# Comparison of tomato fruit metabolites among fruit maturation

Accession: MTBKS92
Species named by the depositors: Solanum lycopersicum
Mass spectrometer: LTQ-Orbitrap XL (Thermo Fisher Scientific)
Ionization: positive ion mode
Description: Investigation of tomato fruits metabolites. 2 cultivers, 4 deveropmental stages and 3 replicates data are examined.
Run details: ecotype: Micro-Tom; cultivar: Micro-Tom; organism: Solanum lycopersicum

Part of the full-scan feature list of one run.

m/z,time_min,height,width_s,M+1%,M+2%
125.023,14.10,4.4e4,41,-,-
408.259,14.13,5.2e4,18,-,-
150.020,14.13,4.9e4,41,-,-
214.107,14.13,4.5e4,41,-,-
325.113,14.15,7.9e4,39,-,-
353.166,14.15,6.9e4,11,-,-
109.028,14.15,6.7e4,43,-,-
163.060,14.18,3.8e5,41,-,-
204.087,14.18,2.3e5,39,10,-
834.407,14.18,4.3e4,74,-,-
235.177,14.18,3.9e4,19,-,-
351.203,14.21,5.3e4,11,-,-
130.526,14.23,6.9e4,41,-,-
224.055,14.23,3.8e4,32,-,-
350.217,14.26,1.0e5,28,15,-
700.281,14.26,7.5e4,10,43,-
280.995,14.26,6.3e4,43,-,-
540.228,14.26,5.3e4,13,-,-
231.106,14.26,4.1e4,39,-,-
172.097,14.26,4.1e4,43,-,-
135.117,14.29,2.5e5,13,12,-
153.127,14.29,2.2e5,13,10,-
333.191,14.29,1.9e5,13,20,-
315.180,14.29,1.1e5,13,19,-
378.249,14.29,5.2e4,16,-,-
107.086,14.29,5.2e4,13,-,-
297.170,14.29,4.5e4,16,-,-
146.081,14.32,1.1e5,41,-,-
615.241,14.32,1.1e5,11,37,-
387.201,14.32,8.5e4,13,-,-
182.081,14.32,4.2e4,43,-,-
418.243,14.32,4.0e4,36,-,-
126.055,14.34,7.2e4,47,-,-
369.118,14.34,4.0e4,11,-,-
142.086,14.34,3.8e4,43,-,-
225.112,14.37,1.4e5,14,13,-
237.087,14.37,8.7e4,37,-,-
366.212,14.37,8.5e4,13,-,-
187.133,14.37,8.0e4,10,-,-
502.228,14.37,7.6e4,10,-,-
311.001,14.37,7.5e4,55,-,-
251.034,14.37,6.5e4,41,-,-
335.184,14.37,6.0e4,10,50,-
394.243,14.37,5.0e4,14,-,-
246.134,14.37,4.8e4,41,-,-
225.035,14.37,4.7e4,39,-,-
151.039,14.37,4.3e4,41,-,-
188.092,14.37,4.2e4,39,-,-
160.097,14.37,4.0e4,39,-,-
128.071,14.40,1.2e5,41,-,-
254.102,14.40,1.0e5,39,-,-
556.204,14.40,1.0e5,10,29,-
207.102,14.40,8.6e4,14,-,-
444.244,14.40,8.4e4,10,-,-
669.361,14.40,6.7e4,10,44,-
238.071,14.40,5.8e4,39,-,-
304.175,14.40,5.1e4,55,-,-
405.175,14.40,4.0e4,15,-,-
348.202,14.40,4.0e4,290,-,-
761.250,14.42,2.7e5,11,30,7
582.276,14.42,1.5e5,21,26,-
778.276,14.42,4.1e4,9,-,-
110.060,14.42,3.8e4,43,-,-
111.080,14.46,1.0e5,7,-,-
125.096,14.46,8.3e4,11,-,-
113.060,14.46,6.2e4,7,-,-
129.055,14.46,6.2e4,21,-,-
127.075,14.46,5.7e4,7,-,-
153.091,14.46,5.7e4,53,-,-
139.075,14.46,5.5e4,64,-,-
384.223,14.46,5.1e4,11,-,-
111.044,14.46,4.4e4,43,-,-
179.107,14.46,4.0e4,328,-,-
171.149,14.49,3.3e5,1155,-,-
182.985,14.49,1.5e5,286,-,-
605.238,14.49,6.3e4,11,30,-
132.004,14.49,6.0e4,48,-,-
197.117,14.49,4.8e4,177,-,-
186.956,14.49,4.0e4,40,-,-
682.255,14.52,4.5e4,12,-,-
334.222,14.52,4.5e4,346,-,-
390.249,14.52,4.0e4,299,-,-
364.197,14.55,1.3e5,19,20,-
167.013,14.55,8.8e4,52,-,-
147.031,14.55,8.1e4,423,-,-
436.342,14.55,7.0e4,52,29,-
352.233,14.55,5.2e4,60,-,-
151.035,14.55,4.7e4,46,-,-
359.149,14.55,4.5e4,12,-,-
155.003,14.55,4.4e4,43,-,-
137.096,14.55,4.2e4,292,-,-
1146.754,14.55,4.1e4,93,-,-
556.239,14.58,6.8e4,12,28,-
199.143,14.58,4.8e4,35,-,-
430.255,14.62,1.6e5,12,26,-
490.228,14.62,1.5e5,14,22,-
629.257,14.62,1.2e5,10,33,-
1020.319,14.62,6.6e4,14,57,-
225.149,14.62,6.1e4,16,-,-
702.297,14.62,5.4e4,12,31,-
404.228,14.62,5.2e4,17,-,-
476.306,14.62,4.7e4,12,-,-
189.127,14.62,4.1e4,12,-,-
473.202,14.65,9.9e4,14,23,-
644.219,14.65,5.2e4,12,46,-
455.191,14.65,4.3e4,16,-,-
158.003,14.68,2.2e5,57,-,-
643.272,14.68,7.7e4,12,28,-
742.212,14.68,5.9e4,16,35,-
179.183,14.68,4.3e4,14,-,-
170.670,14.68,3.9e4,10,-,-
479.202,14.71,1.0e5,10,-,-
473.213,14.71,4.8e4,10,-,-
125.986,14.75,9.9e4,50,-,-
302.233,14.75,5.0e4,14,-,-
470.159,14.75,4.5e4,12,-,-
318.227,14.78,3.9e4,61,-,-
700.281,14.81,8.2e4,12,34,-
492.244,14.81,4.4e4,14,-,-
260.186,14.84,4.7e4,40,-,-
195.088,14.88,3.4e5,191,-,-
346.222,14.88,6.2e4,306,-,-
288.181,14.88,5.4e4,68,-,-
482.259,14.94,1.6e5,12,20,-
447.222,14.94,1.2e5,10,21,-
354.176,14.94,1.0e5,21,13,-
290.196,14.94,9.0e4,39,15,-
465.233,14.97,7.6e4,10,-,-
235.176,14.97,7.6e4,15,-,-
404.264,14.97,4.6e4,103,-,-
135.117,14.97,4.0e4,13,-,-
327.461,14.97,3.9e4,17,-,-
271.154,15.00,4.5e4,361,-,-
510.218,15.00,3.8e4,13,-,-
195.088,15.04,3.1e5,166,-,-
197.081,15.04,2.7e5,15,12,-
179.070,15.04,1.1e5,28,-,-
462.176,15.04,9.0e4,12,-,-
318.191,15.04,6.7e4,361,-,-
364.233,15.04,5.5e4,174,-,-
657.252,15.04,5.4e4,12,-,-
282.112,15.07,6.3e4,12,-,-
241.143,15.07,4.2e4,70,-,-
249.160,15.07,3.9e4,12,-,-
598.271,15.10,8.7e4,12,32,-
700.281,15.13,6.1e4,12,29,-
249.148,15.13,5.3e4,12,-,-
446.238,15.13,4.3e4,15,-,-
465.281,15.16,1.4e5,25,22,-
437.180,15.20,1.2e5,11,30,-
249.060,15.20,8.1e4,13,-,-
419.170,15.20,5.7e4,13,-,-
909.444,15.20,4.0e4,10,-,-
207.138,15.23,2.0e5,11,14,-
962.423,15.23,9.1e4,10,35,-
235.185,15.23,8.6e4,29,-,-
527.121,15.23,8.6e4,11,-,-
518.260,15.23,7.8e4,13,36,-
401.217,15.23,5.7e4,13,-,-
495.184,15.23,5.6e4,15,-,-
526.113,15.23,4.6e4,11,-,-
256.078,15.23,4.1e4,11,-,-
905.256,15.26,5.4e4,11,38,-
290.160,15.29,6.5e4,49,-,-
199.143,15.29,4.9e4,16,-,-
118.086,15.29,4.8e4,15,-,-
199.096,15.32,2.7e5,14,13,-
282.021,15.32,2.3e5,32,-,-
284.018,15.32,2.0e5,34,11,31
132.102,15.32,1.2e5,12,-,-
181.086,15.32,1.1e5,12,-,-
414.233,15.32,1.0e5,12,-,-
163.075,15.32,6.7e4,12,-,-
159.029,15.32,6.6e4,17,-,-
343.139,15.32,4.9e4,14,-,-
125.023,15.32,4.6e4,33,-,-
273.133,15.32,4.3e4,32,-,-
180.087,15.35,2.8e5,15,-,-
214.180,15.35,1.3e5,13,-,-
381.035,15.35,1.3e5,589,-,-
304.248,15.35,7.9e4,10,-,-
325.113,15.35,4.6e4,13,-,-
188.092,15.35,4.1e4,13,-,-
143.034,15.38,1.9e5,35,-,-
254.102,15.38,1.0e5,15,-,-
161.044,15.38,9.6e4,15,-,-
124.039,15.38,6.9e4,197,-,-
144.066,15.38,5.7e4,31,-,-
295.092,15.38,4.4e4,21,-,-
251.175,15.38,4.2e4,15,-,-
160.097,15.38,4.0e4,31,-,-
459.216,15.38,4.0e4,42,-,-
212.164,15.40,6.9e4,13,-,-
216.123,15.40,5.0e4,17,-,-
231.106,15.40,3.9e4,13,-,-
163.060,15.43,3.5e5,30,-,-
198.097,15.43,2.9e5,15,-,-
273.087,15.43,2.3e5,13,12,-
308.124,15.43,1.3e5,14,-,-
235.184,15.43,8.4e4,6,-,-
